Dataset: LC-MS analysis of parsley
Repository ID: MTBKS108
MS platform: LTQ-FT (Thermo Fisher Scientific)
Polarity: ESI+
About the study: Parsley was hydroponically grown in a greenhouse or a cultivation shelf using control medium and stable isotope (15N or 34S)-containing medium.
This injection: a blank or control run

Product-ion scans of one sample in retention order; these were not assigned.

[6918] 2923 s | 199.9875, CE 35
Strong (above 20% of base peak): 158.907

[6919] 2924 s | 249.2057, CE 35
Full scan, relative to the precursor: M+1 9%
Strong (above 20% of base peak): 114.947; 172.916
Weak (below 20%): 101.001; 116.942; 175.144; 202.988; 231.094

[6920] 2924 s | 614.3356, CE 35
Strong (above 20% of base peak): 474.962; 532.970; 542.989; 550.401; 568.035; 569.607; 572.929; 579.042; 596.076; 596.824

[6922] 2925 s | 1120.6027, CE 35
Strong (above 20% of base peak): 990.160; 1062.633; 1074.743
Weak (below 20%): 877.689; 1054.162; 1065.671; 1076.146

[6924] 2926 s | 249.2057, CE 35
Strong (above 20% of base peak): 115.039; 173.000
Weak (below 20%): 100.965; 117.012; 174.958; 203.097; 207.985; 221.063; 231.098

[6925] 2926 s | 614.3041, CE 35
Strong (above 20% of base peak): 210.959; 411.114; 539.808; 542.095; 559.468; 567.928; 584.845; 596.086; 597.121; 605.528

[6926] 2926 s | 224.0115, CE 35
Strong (above 20% of base peak): 182.940
Weak (below 20%): 152.024; 153.068; 205.024; 206.101; 207.101; 207.985

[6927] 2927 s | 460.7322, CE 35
Strong (above 20% of base peak): 324.236; 414.300; 419.024; 419.843; 425.004; 441.959; 443.226
Weak (below 20%): 296.325; 415.057; 416.888

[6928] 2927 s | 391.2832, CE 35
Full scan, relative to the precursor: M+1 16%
Strong (above 20% of base peak): 149.065; 150.082; 168.114; 280.100; 351.015; 373.968; 374.698
Weak (below 20%): 167.216; 279.247; 348.953

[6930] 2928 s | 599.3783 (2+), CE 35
Strong (above 20% of base peak): 243.214; 251.515; 546.811; 582.407
Weak (below 20%): 229.487; 295.635; 553.086; 581.573; 828.323; 872.605

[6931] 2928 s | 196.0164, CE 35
Strong (above 20% of base peak): 137.979; 154.839
Weak (below 20%): 89.049; 110.075; 133.159; 139.026; 151.833; 177.110; 178.156; 183.812

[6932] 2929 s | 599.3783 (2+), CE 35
Strong (above 20% of base peak): 229.694; 273.768; 295.665; 546.889; 568.985; 582.298; 582.994; 784.526; 872.530
Weak (below 20%): 221.158

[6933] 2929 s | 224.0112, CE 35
Strong (above 20% of base peak): 182.870
Weak (below 20%): 152.057; 153.075; 164.870; 195.036; 201.005; 205.115; 206.962; 208.023

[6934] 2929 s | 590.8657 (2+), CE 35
Strong (above 20% of base peak): 199.016; 221.097; 243.256; 251.604; 265.161; 273.525; 537.058; 538.299; 573.144; 828.564

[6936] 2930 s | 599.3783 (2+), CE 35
Strong (above 20% of base peak): 243.099; 251.478; 265.202; 273.548; 568.826; 581.744; 582.391; 784.558; 828.447; 872.579

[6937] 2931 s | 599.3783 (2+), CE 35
Strong (above 20% of base peak): 221.100; 229.711; 251.582; 273.561; 295.688; 546.903; 582.506; 828.529
Weak (below 20%): 581.196; 916.500

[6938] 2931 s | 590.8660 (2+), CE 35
Strong (above 20% of base peak): 221.095; 251.680; 265.088; 546.819; 568.945; 572.762; 573.544; 740.621; 828.445; 872.527

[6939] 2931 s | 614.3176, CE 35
Strong (above 20% of base peak): 266.271; 388.096; 423.113; 498.931; 552.931; 561.299; 596.164; 597.252; 605.087
Weak (below 20%): 494.827

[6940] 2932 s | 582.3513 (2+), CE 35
Strong (above 20% of base peak): 199.150; 221.140; 242.997; 265.077; 540.932; 560.410; 564.205; 601.988; 855.290
Weak (below 20%): 943.473

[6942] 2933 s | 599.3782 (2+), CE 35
Strong (above 20% of base peak): 251.570; 273.615; 295.525; 568.885; 582.201
Weak (below 20%): 221.128; 537.786; 546.878; 916.518; 960.441

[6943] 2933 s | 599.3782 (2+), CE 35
Strong (above 20% of base peak): 229.565; 251.621; 273.709; 317.436; 546.803; 581.722; 582.536
Weak (below 20%): 221.027; 828.480; 872.452

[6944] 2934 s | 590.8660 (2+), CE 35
Strong (above 20% of base peak): 199.063; 229.548; 243.147; 538.132; 568.818; 572.316; 828.476; 855.290; 872.638; 916.655

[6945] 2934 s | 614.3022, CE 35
Strong (above 20% of base peak): 439.131; 563.616; 568.128; 572.711; 576.043; 577.362; 578.388; 583.523; 596.394
Weak (below 20%): 585.296

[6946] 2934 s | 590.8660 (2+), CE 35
Strong (above 20% of base peak): 177.096; 221.058; 243.086; 251.657; 265.275; 538.259; 546.737; 560.546; 872.503; 916.596

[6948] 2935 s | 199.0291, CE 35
Strong (above 20% of base peak): 82.965; 157.898
Weak (below 20%): 68.928; 81.015; 92.957; 94.918; 97.097; 107.001; 111.093; 121.110

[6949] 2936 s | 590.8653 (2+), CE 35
Strong (above 20% of base peak): 199.116; 221.041; 243.070; 251.402; 560.193; 568.957; 573.037; 740.613; 828.542; 916.524

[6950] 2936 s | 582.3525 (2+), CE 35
Strong (above 20% of base peak): 176.940; 199.175; 220.773; 243.027; 265.120; 516.341; 546.681; 564.092; 573.957; 899.338

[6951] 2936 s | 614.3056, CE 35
Strong (above 20% of base peak): 177.204; 463.461; 475.349; 485.130; 514.378; 582.399; 593.302; 595.924; 596.720; 601.087

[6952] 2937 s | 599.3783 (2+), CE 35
Strong (above 20% of base peak): 251.456; 273.620; 295.461; 547.023; 568.837; 582.381
Weak (below 20%): 493.541; 583.398; 590.763; 828.549

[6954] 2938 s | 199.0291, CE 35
Strong (above 20% of base peak): 158.013
Weak (below 20%): 69.023; 81.042; 83.023; 92.960; 94.962; 96.959; 107.048; 110.971; 121.002

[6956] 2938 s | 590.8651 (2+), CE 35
Strong (above 20% of base peak): 221.038; 229.635; 242.919; 264.920; 309.066; 568.752; 740.577; 828.372; 872.558; 916.621

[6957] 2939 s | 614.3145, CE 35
Strong (above 20% of base peak): 243.182; 529.015; 541.195; 552.046; 572.821; 583.213; 591.107; 596.159; 597.160
Weak (below 20%): 604.007

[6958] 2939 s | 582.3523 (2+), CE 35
Strong (above 20% of base peak): 177.063; 265.168; 352.617; 546.420; 560.701; 564.388; 679.371; 723.614; 899.104
Weak (below 20%): 199.054

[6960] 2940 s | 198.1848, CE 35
Strong (above 20% of base peak): 69.028; 80.960; 83.044; 95.093; 97.025; 100.054; 107.036; 121.090; 157.031; 180.179

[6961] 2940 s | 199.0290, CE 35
Strong (above 20% of base peak): 83.012; 157.925
Weak (below 20%): 69.026; 81.069; 92.994; 95.048; 96.971; 107.041; 111.092; 121.121

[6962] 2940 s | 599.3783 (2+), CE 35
Strong (above 20% of base peak): 569.247; 582.325; 583.399
Weak (below 20%): 251.730; 265.282; 273.728; 525.151; 546.836; 590.816; 916.523

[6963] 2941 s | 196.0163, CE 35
Strong (above 20% of base peak): 138.056; 154.950
Weak (below 20%): 89.017; 109.968; 133.004; 139.026; 151.180; 152.097; 177.054; 178.097

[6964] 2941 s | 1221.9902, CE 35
Strong (above 20% of base peak): 878.107; 978.129; 990.175; 1090.033
Weak (below 20%): 666.074; 778.120; 836.091; 890.096; 991.090; 1091.131

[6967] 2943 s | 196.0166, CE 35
Strong (above 20% of base peak): 138.062; 139.073; 154.918
Weak (below 20%): 89.044; 150.980; 151.967; 163.120; 172.981; 177.151

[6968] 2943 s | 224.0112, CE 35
Strong (above 20% of base peak): 182.970
Weak (below 20%): 152.084; 153.082; 200.814; 205.208; 208.117

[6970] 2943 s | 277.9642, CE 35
Strong (above 20% of base peak): 235.164; 236.873; 260.065
Weak (below 20%): 231.191; 241.750; 249.042; 250.275; 254.941; 257.184; 259.143

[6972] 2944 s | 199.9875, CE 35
Strong (above 20% of base peak): 158.902

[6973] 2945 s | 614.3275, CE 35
Strong (above 20% of base peak): 199.185; 264.795; 413.247; 497.413; 503.177; 533.824; 568.223; 571.042; 590.669; 596.173

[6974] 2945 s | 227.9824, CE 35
Strong (above 20% of base peak): 186.942

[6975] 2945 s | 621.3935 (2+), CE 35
Strong (above 20% of base peak): 243.179; 273.602; 559.614; 591.115; 602.528; 604.286; 650.325; 828.490; 872.494; 916.443

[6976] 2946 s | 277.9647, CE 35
Strong (above 20% of base peak): 235.193; 237.059; 259.235; 260.138
Weak (below 20%): 122.934; 137.040; 150.979; 215.012; 222.101; 262.187

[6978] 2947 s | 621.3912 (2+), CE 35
Strong (above 20% of base peak): 221.096; 229.612; 251.581; 265.116; 590.931; 604.169; 828.635; 872.445; 916.626; 960.760

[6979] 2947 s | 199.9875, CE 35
Strong (above 20% of base peak): 158.963

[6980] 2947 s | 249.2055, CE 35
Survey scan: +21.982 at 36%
Strong (above 20% of base peak): 114.917; 172.984
Weak (below 20%): 100.871; 117.024; 175.173; 191.054; 193.183; 203.138; 207.944; 231.098

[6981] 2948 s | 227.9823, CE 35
Strong (above 20% of base peak): 186.970

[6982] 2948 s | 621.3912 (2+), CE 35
Strong (above 20% of base peak): 251.729; 273.584; 590.842; 604.384; 960.625
Weak (below 20%): 221.097; 229.498; 493.749; 568.802; 872.599

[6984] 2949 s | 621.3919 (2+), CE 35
Strong (above 20% of base peak): 221.143; 229.486; 251.453; 273.539; 295.430; 568.715; 590.659; 604.344; 872.472; 916.571

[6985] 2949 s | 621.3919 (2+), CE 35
Strong (above 20% of base peak): 251.611; 295.428; 568.971; 590.779; 604.353
Weak (below 20%): 273.524; 317.272; 427.672; 449.543; 960.414

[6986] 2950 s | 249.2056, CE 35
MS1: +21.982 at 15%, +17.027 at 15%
Strong (above 20% of base peak): 173.055
Weak (below 20%): 100.960; 115.023; 116.957; 174.940; 231.054

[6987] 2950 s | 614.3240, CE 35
Strong (above 20% of base peak): 199.210; 230.190; 243.880; 252.146; 273.958; 430.268; 485.746; 569.365; 583.487; 596.114

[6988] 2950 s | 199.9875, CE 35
Strong (above 20% of base peak): 158.894

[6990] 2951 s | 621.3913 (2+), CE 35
Strong (above 20% of base peak): 229.535; 568.853; 591.092; 604.011; 604.618
Weak (below 20%): 221.098; 251.482; 784.524; 916.599; 1004.748

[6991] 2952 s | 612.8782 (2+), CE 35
Strong (above 20% of base peak): 199.163; 220.915; 242.989; 566.320; 568.686; 581.656; 657.916; 740.570; 916.487; 1004.387

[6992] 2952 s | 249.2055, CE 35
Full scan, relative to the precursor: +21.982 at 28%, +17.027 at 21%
Strong (above 20% of base peak): 173.007
Weak (below 20%): 101.021; 116.991; 174.876; 203.084; 208.072; 221.092; 231.143

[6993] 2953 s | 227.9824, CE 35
Strong (above 20% of base peak): 186.970
Weak (below 20%): 210.113

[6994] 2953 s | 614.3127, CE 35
Strong (above 20% of base peak): 176.824; 221.131; 221.816; 243.087; 274.208; 370.713; 569.267; 582.652; 591.451; 596.115

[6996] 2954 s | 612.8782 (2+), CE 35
Strong (above 20% of base peak): 221.076; 265.057; 273.534; 566.997; 568.551; 594.318; 595.353; 872.654; 960.441; 1004.763

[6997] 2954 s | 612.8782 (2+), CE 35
Strong (above 20% of base peak): 221.123; 243.205; 251.483; 265.129; 568.859; 590.597; 594.988; 916.377; 960.532; 987.636

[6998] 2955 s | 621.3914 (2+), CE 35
Strong (above 20% of base peak): 221.072; 229.657; 251.539; 273.406; 295.549; 317.491; 568.792; 591.122; 604.269; 605.134

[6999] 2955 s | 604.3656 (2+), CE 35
Strong (above 20% of base peak): 221.174; 243.078; 521.096; 529.460; 582.574; 585.924; 587.452; 591.376; 622.137; 943.353

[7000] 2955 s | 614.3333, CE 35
Strong (above 20% of base peak): 221.200; 251.747; 317.829; 361.650; 560.864; 568.963; 577.993; 591.091; 595.867; 596.765

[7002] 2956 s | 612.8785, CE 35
Strong (above 20% of base peak): 199.030; 221.140; 243.084; 441.345; 568.672; 575.968; 590.951; 594.827; 595.452
Weak (below 20%): 583.822

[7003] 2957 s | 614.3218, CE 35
Strong (above 20% of base peak): 219.038; 243.035; 265.077; 339.688; 551.884; 569.569; 577.626; 588.558; 595.718; 596.511

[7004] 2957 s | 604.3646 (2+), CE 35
Strong (above 20% of base peak): 221.132; 287.093; 353.258; 581.970; 585.321; 586.080; 703.508; 810.968; 943.258; 987.677

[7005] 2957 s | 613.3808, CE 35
Strong (above 20% of base peak): 199.092; 221.160; 243.191; 286.946; 374.894; 568.897; 572.387; 595.008; 595.734; 596.360

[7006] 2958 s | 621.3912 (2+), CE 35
Strong (above 20% of base peak): 221.139; 251.729; 273.363; 295.512; 569.040; 590.900; 604.187; 605.194; 828.550; 1004.783

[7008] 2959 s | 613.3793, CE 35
Strong (above 20% of base peak): 221.048; 243.126; 251.876; 571.724; 591.082; 594.918
Weak (below 20%): 383.693; 560.279; 582.352; 595.652

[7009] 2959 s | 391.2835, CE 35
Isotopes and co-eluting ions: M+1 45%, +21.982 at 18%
Strong (above 20% of base peak): 148.952; 149.992; 280.096; 373.900
Weak (below 20%): 167.001; 261.753; 278.901; 351.004; 367.881; 374.940

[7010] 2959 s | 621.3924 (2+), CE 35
Strong (above 20% of base peak): 221.052; 229.751; 251.711; 568.652; 590.699; 604.374; 605.329; 916.591
Weak (below 20%): 273.504; 960.597

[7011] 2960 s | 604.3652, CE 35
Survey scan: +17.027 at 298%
Strong (above 20% of base peak): 221.023; 243.170; 265.110; 550.847; 558.165; 560.344; 567.965; 581.629; 586.268; 595.052

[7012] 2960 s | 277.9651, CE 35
Strong (above 20% of base peak): 235.131; 236.776
Weak (below 20%): 108.938; 231.116; 232.162; 233.221; 249.222; 260.197; 260.982

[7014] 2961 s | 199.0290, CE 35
Strong (above 20% of base peak): 157.929
Weak (below 20%): 69.035; 80.997; 83.061; 93.013; 95.090; 97.044; 107.001; 111.059; 121.085

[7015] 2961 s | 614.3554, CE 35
Strong (above 20% of base peak): 279.114; 340.353; 474.109; 538.837; 547.600; 551.128; 560.877; 567.953; 596.021; 596.918

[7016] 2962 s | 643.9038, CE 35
Strong (above 20% of base peak): 199.245; 221.116; 229.758; 251.915; 295.883; 479.895; 493.904; 613.111; 625.584; 626.413

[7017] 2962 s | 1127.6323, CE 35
Strong (above 20% of base peak): 1061.575; 1109.601; 1110.627

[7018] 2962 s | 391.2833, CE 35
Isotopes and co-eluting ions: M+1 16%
Strong (above 20% of base peak): 148.990; 150.039; 166.978; 279.891; 374.156
Weak (below 20%): 278.879; 351.151; 375.008; 382.829; 383.817

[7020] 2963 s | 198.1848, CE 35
Strong (above 20% of base peak): 69.058; 80.965; 83.001; 95.080; 96.953; 100.061; 107.066; 111.058; 121.114; 157.040

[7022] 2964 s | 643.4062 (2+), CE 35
Strong (above 20% of base peak): 251.700; 264.912; 295.438; 590.900; 612.915; 615.987; 625.267; 626.277; 872.760; 960.327

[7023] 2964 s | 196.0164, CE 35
Strong (above 20% of base peak): 138.073; 154.932
Weak (below 20%): 119.140; 132.919; 139.162; 151.819; 161.118; 177.165; 178.070; 180.829

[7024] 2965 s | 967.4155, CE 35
Strong (above 20% of base peak): 840.279; 898.793; 913.238; 948.967; 960.734
Weak (below 20%): 875.056; 920.940; 941.235

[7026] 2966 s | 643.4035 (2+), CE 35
Strong (above 20% of base peak): 221.075; 229.171; 273.600; 581.575; 612.663; 625.427; 626.335; 872.489; 1048.504; 1092.686

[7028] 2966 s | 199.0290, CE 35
Strong (above 20% of base peak): 97.082; 157.935
Weak (below 20%): 81.083; 83.025; 93.073; 94.865; 100.018; 107.034; 110.959; 121.044

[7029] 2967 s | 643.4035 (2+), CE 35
Strong (above 20% of base peak): 229.535; 251.441; 273.379; 295.827; 591.190; 626.343; 627.052; 916.590; 960.646; 1048.498

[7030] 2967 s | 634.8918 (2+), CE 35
Strong (above 20% of base peak): 243.017; 471.505; 506.929; 528.997; 539.262; 582.331; 612.374; 612.981; 636.444; 943.309

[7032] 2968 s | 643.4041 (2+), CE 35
Strong (above 20% of base peak): 221.157; 264.964; 493.847; 590.956; 612.777; 626.445; 828.376; 916.615; 1004.599; 1048.619

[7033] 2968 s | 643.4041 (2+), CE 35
Strong (above 20% of base peak): 221.116; 243.106; 273.774; 295.723; 590.964; 612.962; 626.308; 626.930; 916.536; 960.665

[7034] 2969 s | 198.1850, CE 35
Strong (above 20% of base peak): 69.041; 81.066; 82.912; 93.036; 94.979; 97.055; 107.062; 111.037; 121.065; 157.044

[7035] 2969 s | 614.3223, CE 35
Strong (above 20% of base peak): 353.169; 503.942; 568.066; 569.895; 571.976; 573.029; 590.784; 595.597; 596.416; 606.280

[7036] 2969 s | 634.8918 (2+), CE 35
Strong (above 20% of base peak): 221.086; 229.591; 295.402; 528.282; 591.152; 604.471; 617.089; 872.693; 916.419; 1048.482

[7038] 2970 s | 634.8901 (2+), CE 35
Strong (above 20% of base peak): 228.639; 591.451; 608.647; 613.340; 616.594; 828.519; 899.140; 1004.640; 1048.644; 1136.813

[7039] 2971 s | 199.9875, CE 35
Strong (above 20% of base peak): 158.977

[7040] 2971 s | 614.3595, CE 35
Strong (above 20% of base peak): 245.213; 295.805; 389.326; 509.613; 538.307; 552.986; 568.092; 569.061; 593.676; 596.161

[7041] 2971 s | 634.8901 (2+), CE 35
Strong (above 20% of base peak): 221.177; 242.991; 251.621; 265.125; 590.688; 617.321; 740.621; 784.462; 916.664; 960.820

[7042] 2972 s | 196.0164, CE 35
Strong (above 20% of base peak): 138.048; 154.931
Weak (below 20%): 139.035; 151.041; 151.982; 177.962

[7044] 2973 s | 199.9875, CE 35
Strong (above 20% of base peak): 158.863

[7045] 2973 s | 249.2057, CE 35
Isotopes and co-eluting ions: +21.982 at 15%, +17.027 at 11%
Strong (above 20% of base peak): 114.893; 172.924
Weak (below 20%): 100.943; 116.962; 174.978; 193.183; 202.973; 207.985; 231.172

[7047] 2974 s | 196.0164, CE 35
Strong (above 20% of base peak): 137.978; 154.885
Weak (below 20%): 89.039; 110.059; 139.021; 151.087; 151.944; 168.060; 178.031

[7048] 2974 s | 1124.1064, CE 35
Strong (above 20% of base peak): 778.139; 780.467; 791.390; 953.995; 992.324; 1077.718; 1087.952; 1098.671; 1105.814; 1124.111

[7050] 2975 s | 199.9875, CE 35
Strong (above 20% of base peak): 158.876

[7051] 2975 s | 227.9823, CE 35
Strong (above 20% of base peak): 186.927
Weak (below 20%): 210.161

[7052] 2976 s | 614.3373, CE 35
Strong (above 20% of base peak): 246.130; 508.352; 554.940; 567.783; 568.839; 576.170; 584.149; 591.060; 595.160; 596.054

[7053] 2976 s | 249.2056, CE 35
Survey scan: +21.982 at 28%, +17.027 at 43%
Strong (above 20% of base peak): 115.029; 172.961
Weak (below 20%): 100.882; 117.057; 174.948; 191.194; 202.980; 207.960; 231.061

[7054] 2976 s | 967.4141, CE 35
Strong (above 20% of base peak): 855.106; 886.734; 902.725; 930.930; 948.578; 949.967

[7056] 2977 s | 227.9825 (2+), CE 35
Strong (above 20% of base peak): 186.862
Weak (below 20%): 210.092

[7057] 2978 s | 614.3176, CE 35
Strong (above 20% of base peak): 534.128; 554.697; 560.458; 568.311; 569.072; 577.872; 596.138; 597.266
Weak (below 20%): 539.845; 551.936

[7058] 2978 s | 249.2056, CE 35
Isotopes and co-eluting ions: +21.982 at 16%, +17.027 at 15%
Strong (above 20% of base peak): 114.910; 173.123
Weak (below 20%): 100.983; 117.001; 174.956; 193.123; 208.079; 221.051; 231.042

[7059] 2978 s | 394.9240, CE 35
Strong (above 20% of base peak): 351.691; 376.313; 377.285
Weak (below 20%): 130.905; 132.149; 271.235; 275.956; 340.309; 348.380; 367.655

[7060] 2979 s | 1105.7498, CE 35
Strong (above 20% of base peak): 986.605; 1019.577; 1032.466; 1056.981; 1059.180; 1087.711; 1093.548

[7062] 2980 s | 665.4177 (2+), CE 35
Strong (above 20% of base peak): 327.483; 492.532; 604.348; 623.965; 625.224; 634.843; 647.402; 648.464; 784.694; 1092.360

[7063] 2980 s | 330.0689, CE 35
Strong (above 20% of base peak): 289.068; 311.336; 312.342
Weak (below 20%): 127.147; 233.869; 251.097; 274.224; 288.245; 313.088; 314.034

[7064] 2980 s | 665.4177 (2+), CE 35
Strong (above 20% of base peak): 251.741; 264.976; 352.859; 397.763; 568.549; 613.025; 634.945; 647.749; 648.610; 1004.715

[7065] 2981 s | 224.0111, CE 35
Strong (above 20% of base peak): 182.947
Weak (below 20%): 151.996; 153.092; 200.923; 207.002; 208.145

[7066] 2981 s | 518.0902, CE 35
Strong (above 20% of base peak): 296.199; 303.010; 368.117; 369.429; 476.887; 499.302; 500.378; 501.018
Weak (below 20%): 389.769; 473.513
